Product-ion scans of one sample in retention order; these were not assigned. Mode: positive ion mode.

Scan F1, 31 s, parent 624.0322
331.953; 23
393.969; 34
415.971; 20
455.986; 25
475.993; 29
477.988; 54
540.005; 129
558.015; 40
622.029; 999
624.032; 23

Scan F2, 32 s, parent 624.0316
393.970; 34
413.975; 22
415.971; 21
455.986; 26
475.992; 27
477.987; 55
540.005; 130
558.015; 44
622.029; 999
624.031; 22

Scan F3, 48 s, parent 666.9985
319.959; 26
362.128; 25
393.971; 23
402.971; 24
413.977; 50
415.972; 25
433.760; 33
455.975; 31
477.982; 34
496.012; 24
519.994; 27
526.786; 28
538.016; 23
540.005; 117
602.018; 48
614.362; 25
620.462; 30
621.789; 24
621.870; 29
622.026; 999
623.028; 192
623.104; 32

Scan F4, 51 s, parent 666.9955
154.065; 26
331.953; 31
373.959; 24
395.961; 24
415.968; 52
477.988; 25
478.989; 25
485.518; 23
508.892; 24
540.005; 116
558.007; 29
579.907; 29
582.207; 24
602.016; 41
621.705; 31
622.025; 999
622.127; 36
622.174; 23
623.029; 133
623.133; 26
624.037; 43
633.937; 27

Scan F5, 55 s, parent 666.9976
88.049; 25
370.888; 23
373.965; 34
393.971; 57
394.051; 25
455.985; 25
476.002; 26
477.989; 47
493.999; 24
537.935; 55
540.007; 132
540.998; 28
558.019; 29
561.994; 28
582.015; 24
602.017; 38
603.043; 23
609.170; 24
622.026; 999
622.162; 24
623.027; 160
624.028; 27

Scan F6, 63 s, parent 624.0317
393.969; 28
455.985; 25
475.991; 30
477.987; 54
540.005; 116
558.015; 38
622.029; 999
624.031; 20

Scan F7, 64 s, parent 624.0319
393.969; 34
455.986; 28
475.992; 31
477.987; 51
540.004; 122
558.014; 40
622.029; 999
624.031; 22

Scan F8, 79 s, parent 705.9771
335.970; 120
412.213; 99
467.155; 101
484.752; 132
485.111; 106
531.005; 105
539.509; 112
575.936; 105
582.009; 213
594.972; 99
602.025; 318
604.768; 99
605.936; 95
620.090; 139
622.033; 153
632.297; 110
641.049; 99
644.007; 999
665.966; 99
689.491; 112
703.999; 97
705.974; 614

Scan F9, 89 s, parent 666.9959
152.054; 34
323.685; 31
333.951; 36
353.959; 37
411.160; 34
416.985; 38
473.972; 34
475.989; 71
477.986; 50
478.981; 32
500.862; 33
540.007; 107
541.005; 79
571.014; 33
602.020; 58
621.160; 37
621.361; 38
621.769; 34
622.026; 999
623.031; 139
624.031; 99
658.096; 33

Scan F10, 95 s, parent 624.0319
393.969; 29
415.971; 23
455.985; 26
475.992; 33
477.988; 57
540.005; 130
558.014; 41
622.029; 999
624.031; 21

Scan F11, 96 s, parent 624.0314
393.968; 29
415.971; 22
455.985; 28
475.991; 26
477.987; 54
540.004; 121
558.014; 36
622.029; 999
624.031; 24

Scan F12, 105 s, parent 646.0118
131.953; 118
158.959; 94
170.004; 98
259.124; 107
273.072; 93
291.071; 118
329.007; 109
349.378; 105
365.191; 74
370.923; 76
380.009; 142
393.199; 91
441.795; 89
499.866; 114
514.459; 114
550.982; 84
575.107; 93
582.011; 84
583.037; 94
591.148; 76
641.004; 102
644.009; 999

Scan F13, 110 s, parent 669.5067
118.990; 51
209.978; 49
274.931; 46
295.971; 54
331.949; 80
357.145; 59
414.023; 46
415.971; 80
435.972; 44
455.993; 54
477.988; 53
518.085; 43
540.009; 136
540.123; 43
542.134; 48
582.013; 47
602.021; 107
618.636; 46
622.027; 999
622.171; 71
623.030; 321
624.040; 79

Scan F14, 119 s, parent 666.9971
125.988; 23
272.934; 26
274.934; 24
331.947; 23
337.805; 23
371.976; 29
373.680; 28
393.962; 34
432.974; 30
439.117; 26
450.393; 27
477.985; 61
519.985; 24
540.006; 121
541.003; 26
585.377; 27
602.020; 34
620.635; 26
622.027; 999
622.167; 44
623.030; 149
624.035; 51

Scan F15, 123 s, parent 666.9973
119.083; 39
269.999; 33
331.953; 36
393.967; 39
415.974; 49
430.376; 36
465.142; 34
477.984; 38
491.259; 41
540.002; 155
541.013; 45
541.075; 41
593.916; 36
596.156; 33
601.048; 36
602.018; 57
621.774; 33
622.026; 999
622.126; 35
623.026; 219
623.123; 36
624.036; 39

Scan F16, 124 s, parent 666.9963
152.059; 37
270.000; 33
325.272; 38
358.890; 37
391.970; 34
413.985; 47
434.924; 37
456.034; 34
475.990; 49
477.987; 48
478.135; 39
478.957; 39
513.138; 36
520.011; 36
540.011; 67
558.010; 113
603.031; 43
622.024; 999
623.029; 215
624.033; 39
648.975; 34
655.315; 33

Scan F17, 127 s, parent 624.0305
393.969; 27
455.985; 26
475.992; 24
477.988; 35
540.005; 112
558.014; 39
622.029; 999
624.031; 20

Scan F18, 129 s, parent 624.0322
393.969; 29
455.985; 21
475.991; 28
477.988; 49
540.004; 110
558.014; 44
622.029; 999
624.031; 24

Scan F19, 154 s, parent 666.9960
246.982; 42
277.730; 43
294.932; 39
299.002; 45
330.942; 38
333.954; 35
341.234; 62
407.938; 35
455.978; 64
476.008; 54
477.998; 52
517.995; 37
520.032; 37
540.003; 93
558.011; 50
582.009; 45
602.014; 109
605.877; 36
622.025; 999
622.147; 41
623.032; 105
624.054; 79

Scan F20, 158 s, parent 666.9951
115.959; 54
123.998; 71
150.072; 50
176.997; 49
179.012; 52
196.118; 50
288.033; 48
337.944; 47
351.959; 47
393.970; 65
394.891; 55
396.346; 51
413.279; 51
475.971; 51
477.993; 59
540.001; 132
588.724; 50
602.032; 60
620.783; 57
622.030; 999
622.137; 48
623.031; 253

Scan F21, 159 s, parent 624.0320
331.952; 22
393.969; 42
455.985; 25
475.991; 35
477.988; 58
540.005; 120
558.015; 44
622.029; 999
624.031; 23

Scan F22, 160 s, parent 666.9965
204.976; 52
252.922; 52
289.945; 51
396.236; 49
407.781; 49
409.795; 51
416.952; 47
434.808; 47
455.991; 48
475.980; 61
477.990; 72
529.129; 63
540.004; 175
541.003; 47
542.111; 62
560.875; 64
602.018; 50
613.775; 49
622.027; 999
622.105; 111
623.028; 115
624.029; 79

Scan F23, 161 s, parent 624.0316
393.969; 26
415.970; 21
455.986; 25
475.992; 30
477.988; 48
540.004; 117
558.015; 39
622.029; 999
624.031; 22

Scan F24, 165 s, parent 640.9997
152.056; 94
269.934; 98
270.920; 91
297.989; 90
331.212; 149
333.900; 108
341.229; 112
348.954; 90
393.975; 93
412.984; 91
437.045; 88
445.760; 93
475.986; 93
480.725; 93
538.012; 101
540.001; 155
562.007; 138
582.020; 122
599.950; 152
602.022; 999
603.026; 285
606.240; 94

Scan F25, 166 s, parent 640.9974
133.086; 108
273.854; 114
296.145; 118
393.970; 105
415.262; 127
432.304; 103
446.693; 101
456.064; 103
477.996; 114
485.759; 101
501.129; 116
538.012; 176
540.005; 175
542.009; 118
562.008; 112
582.274; 114
600.035; 108
602.019; 999
602.667; 162
603.018; 255
619.967; 162
637.982; 152

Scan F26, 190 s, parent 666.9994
154.997; 64
202.805; 66
250.928; 73
323.214; 71
333.196; 64
337.176; 66
339.224; 68
393.970; 60
413.987; 72
445.777; 82
455.988; 92
458.168; 80
477.019; 84
477.983; 68
502.812; 74
540.000; 216
558.018; 66
602.024; 132
622.027; 999
622.118; 94
623.031; 267
624.017; 66

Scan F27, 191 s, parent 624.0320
393.969; 30
413.976; 21
455.986; 28
475.991; 30
477.987; 48
540.005; 122
558.015; 41
622.029; 999

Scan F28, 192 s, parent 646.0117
141.981; 120
179.023; 114
188.003; 106
204.896; 112
245.121; 97
256.898; 125
291.145; 106
327.912; 114
333.199; 101
339.217; 144
357.964; 97
384.903; 95
391.990; 118
417.095; 99
458.895; 127
468.806; 97
471.189; 95
540.072; 142
559.159; 110
607.092; 95
621.448; 110
644.008; 999

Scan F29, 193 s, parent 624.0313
393.969; 27
455.985; 24
475.991; 28
477.988; 43
540.004; 106
558.015; 38
622.029; 999
624.031; 22

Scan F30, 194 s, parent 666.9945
168.969; 50
204.976; 59
262.012; 49
316.018; 68
332.902; 51
336.006; 59
352.941; 64
393.973; 50
425.696; 59
482.269; 55
533.161; 69
540.007; 155
542.986; 53
555.958; 49
558.021; 104
602.022; 172
622.026; 999
622.147; 59
623.029; 137
624.017; 72
624.469; 53
648.965; 52

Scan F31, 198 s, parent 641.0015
99.997; 126
229.076; 104
272.947; 150
289.077; 117
297.989; 117
307.991; 124
339.220; 119
340.881; 104
378.882; 161
463.835; 106
481.161; 108
521.158; 111
537.078; 113
538.003; 115
542.002; 117
550.236; 144
582.024; 263
602.024; 999
603.017; 269
604.020; 128
622.038; 122
637.962; 137

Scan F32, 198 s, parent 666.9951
208.822; 55
270.918; 61
306.024; 57
319.725; 59
331.214; 61
368.454; 54
393.988; 80
467.743; 55
477.989; 55
519.136; 79
539.995; 106
540.061; 61
540.904; 56
592.580; 64
597.468; 58
602.015; 84
622.025; 999
622.118; 112
623.031; 84
627.428; 52
647.371; 53
664.404; 53

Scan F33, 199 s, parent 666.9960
125.988; 54
155.024; 54
229.919; 55
232.925; 70
244.940; 64
314.144; 64
326.208; 62
331.949; 58
337.195; 54
385.195; 61
393.968; 51
395.963; 52
420.814; 51
477.080; 55
504.030; 60
540.007; 120
540.058; 60
561.974; 72
586.099; 54
602.017; 107
622.027; 999
623.022; 147

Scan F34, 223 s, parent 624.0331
393.969; 31
455.986; 21
475.992; 30
477.987; 50
540.005; 118
558.014; 34
622.028; 999
624.031; 27

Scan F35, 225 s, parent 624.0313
393.969; 29
413.975; 22
475.992; 26
477.988; 42
540.005; 113
558.015; 38
622.029; 999
624.031; 23

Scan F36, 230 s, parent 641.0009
125.987; 158
169.926; 160
266.931; 151
316.049; 141
359.165; 155
359.964; 148
375.219; 153
394.959; 193
407.922; 153
454.003; 158
458.942; 155
514.373; 165
518.007; 200
521.675; 174
540.007; 309
559.084; 163
562.014; 158
583.031; 144
598.974; 193
602.016; 999
604.018; 141
626.019; 153

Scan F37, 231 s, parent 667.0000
284.958; 39
290.952; 41
309.944; 33
336.050; 39
351.968; 40
352.028; 54
380.357; 39
422.323; 40
439.004; 33
455.986; 38
468.324; 44
486.938; 36
540.005; 116
541.015; 35
555.930; 40
558.011; 44
602.031; 49
602.121; 38
622.026; 999
622.300; 33
623.029; 150
624.038; 34

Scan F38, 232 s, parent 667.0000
149.992; 31
358.886; 32
393.962; 44
426.332; 31
455.988; 47
458.320; 38
461.142; 30
472.912; 48
477.990; 75
478.209; 32
478.957; 30
495.954; 36
512.202; 30
524.922; 34
540.002; 105
540.433; 30
559.018; 31
582.682; 30
621.145; 32
622.026; 999
623.031; 157
624.027; 55

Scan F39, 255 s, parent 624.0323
393.969; 29
413.976; 23
455.986; 20
475.993; 33
477.988; 47
540.005; 125
558.015; 45
622.029; 999

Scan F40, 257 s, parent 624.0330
393.970; 29
413.974; 21
415.969; 24
455.986; 22
475.992; 29
477.986; 44
540.005; 127
558.013; 40
622.029; 999
624.032; 22

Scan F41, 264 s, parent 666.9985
125.039; 37
199.984; 26
266.928; 28
282.751; 26
291.926; 27
302.069; 27
351.956; 26
372.045; 26
380.897; 30
393.970; 30
415.971; 40
442.276; 28
457.010; 27
477.989; 57
487.460; 32
520.446; 33
540.004; 121
558.008; 39
558.055; 27
602.019; 48
622.029; 999
623.027; 122

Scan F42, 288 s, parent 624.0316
331.953; 20
393.970; 26
413.974; 25
415.971; 20
455.986; 24
475.992; 31
477.988; 51
540.005; 127
558.015; 44
622.029; 999
624.031; 29

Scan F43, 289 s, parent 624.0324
331.952; 24
393.970; 32
455.984; 25
475.992; 31
477.987; 49
540.005; 114
558.015; 34
622.029; 999

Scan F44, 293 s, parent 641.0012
205.150; 244
319.209; 221
329.014; 202
338.895; 202
354.951; 294
365.898; 206
384.880; 210
426.989; 259
484.992; 214
486.868; 225
499.239; 214
550.754; 206
562.019; 393
563.025; 263
575.960; 313
582.012; 271
601.824; 351
602.018; 999
603.026; 313
610.442; 229
618.023; 309
622.023; 233

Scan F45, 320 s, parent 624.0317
393.970; 28
415.971; 21
455.986; 27
475.992; 25
477.988; 48
540.005; 121
558.015; 43
622.029; 999
624.031; 21

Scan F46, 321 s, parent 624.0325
393.969; 33
455.986; 22
475.993; 29
477.988; 43
540.005; 111
558.015; 40
622.029; 999
624.032; 21

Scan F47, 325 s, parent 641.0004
109.109; 127
120.081; 115
228.024; 100
229.142; 104
259.924; 104
269.967; 115
276.866; 107
289.969; 100
330.126; 107
339.217; 111
352.935; 102
394.971; 165
396.359; 134
437.053; 115
504.132; 107
536.875; 105
538.009; 146
540.007; 119
541.986; 105
602.016; 999
603.023; 148
620.977; 150

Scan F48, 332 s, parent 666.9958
96.004; 31
130.060; 33
160.086; 30
173.131; 33
227.991; 29
254.936; 33
333.820; 36
393.969; 50
415.030; 32
444.163; 28
455.985; 52
457.982; 29
475.986; 64
477.986; 69
478.961; 28
533.201; 30
540.002; 102
552.299; 33
575.345; 28
603.634; 31
622.027; 999
623.032; 162

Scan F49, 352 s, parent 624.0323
331.954; 22
393.969; 28
413.977; 23
455.985; 25
475.992; 32
477.987; 51
540.005; 115
541.005; 22
558.016; 43
622.029; 999
624.033; 21

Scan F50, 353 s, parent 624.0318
393.970; 35
455.987; 21
475.993; 36
477.988; 47
540.004; 121
558.016; 42
622.029; 999
624.030; 20

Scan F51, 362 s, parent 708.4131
120.080; 629
129.100; 805
130.065; 440
136.073; 237
155.080; 192
157.098; 192
159.091; 999
175.087; 286
200.064; 175
201.125; 203
213.157; 175
215.139; 189
216.093; 173
221.094; 170
230.152; 247
234.124; 170
244.135; 251
258.154; 172
276.069; 236
288.130; 183
314.121; 205
615.338; 198

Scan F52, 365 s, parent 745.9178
103.057; 217
120.080; 859
127.050; 186
129.101; 999
130.065; 346
136.075; 543
159.091; 773
167.078; 191
170.059; 289
173.126; 232
187.108; 263
231.113; 186
235.118; 225
249.125; 208
265.119; 241
283.142; 195
288.133; 215
304.133; 188
385.183; 221
508.271; 191
535.734; 199
643.998; 186

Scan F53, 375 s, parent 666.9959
119.049; 35
331.945; 40
370.154; 35
391.966; 40
393.961; 42
409.795; 34
415.967; 56
441.285; 47
462.167; 33
469.934; 39
475.985; 44
477.988; 59
506.107; 35
540.006; 128
558.506; 37
583.004; 35
602.020; 52
603.873; 34
622.028; 999
623.030; 103
624.032; 58
629.675; 37

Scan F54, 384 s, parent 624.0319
393.970; 31
413.974; 21
455.986; 27
475.992; 27
477.988; 47
540.005; 115
558.015; 35
622.029; 999
624.032; 24

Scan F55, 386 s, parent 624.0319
393.970; 38
413.974; 21
455.985; 23
475.993; 30
477.988; 49
540.005; 125
541.006; 22
558.015; 40
622.029; 999
624.033; 23

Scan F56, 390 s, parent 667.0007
125.994; 51
223.009; 46
237.133; 48
336.954; 46
341.983; 45
391.242; 54
393.977; 53
431.746; 46
479.819; 48
484.900; 51
510.396; 50
539.559; 46
540.002; 120
540.049; 45
542.287; 45
558.025; 81
586.306; 45
602.048; 46
621.125; 46
622.025; 999
623.025; 298
624.036; 50

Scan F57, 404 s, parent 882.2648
102.053; 551
104.052; 245
120.081; 999
129.101; 642
136.075; 255
157.096; 234
173.128; 254
187.072; 269
187.140; 303
199.070; 243
215.138; 258
227.099; 266
242.145; 229
243.132; 254
259.105; 256
286.136; 260
356.141; 285
401.115; 237
502.193; 236
630.414; 282
716.441; 500
823.501; 536

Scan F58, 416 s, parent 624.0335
393.970; 32
413.976; 20
455.987; 23
475.991; 32
477.989; 48
540.005; 116
558.015; 40
622.029; 999
624.031; 21

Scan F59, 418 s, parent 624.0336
393.971; 35
413.976; 22
455.985; 32
475.993; 30
477.989; 60
540.005; 134
558.015; 49
622.029; 999
624.033; 26

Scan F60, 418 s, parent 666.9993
110.074; 49
121.084; 49
143.999; 49
209.109; 67
213.083; 52
226.116; 57
227.871; 49
237.133; 50
261.006; 52
331.906; 58
334.184; 52
440.201; 52
452.810; 49
461.181; 57
468.410; 50
488.519; 60
514.838; 52
540.007; 106
558.021; 74
622.028; 999
622.118; 67
623.039; 226

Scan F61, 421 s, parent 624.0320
393.969; 30
455.986; 33
475.993; 33
477.988; 49
540.005; 128
541.008; 20
558.014; 40
622.029; 999
624.033; 25

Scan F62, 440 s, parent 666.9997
149.107; 58
227.913; 53
230.000; 60
236.161; 54
265.829; 56
281.222; 52
311.164; 52
371.980; 56
374.915; 71
393.959; 82
448.261; 54
456.871; 53
474.007; 54
477.982; 103
508.086; 53
537.756; 55
540.006; 104
578.191; 61
583.071; 74
622.027; 999
623.028; 184
624.031; 75

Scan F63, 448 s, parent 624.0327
393.969; 31
455.985; 30
475.992; 25
477.988; 38
540.006; 126
558.014; 35
622.029; 999
624.032; 25

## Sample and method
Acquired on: maXis
Sample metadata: method: aqueous extract, maXis; run type: blank
Title: Human dataset
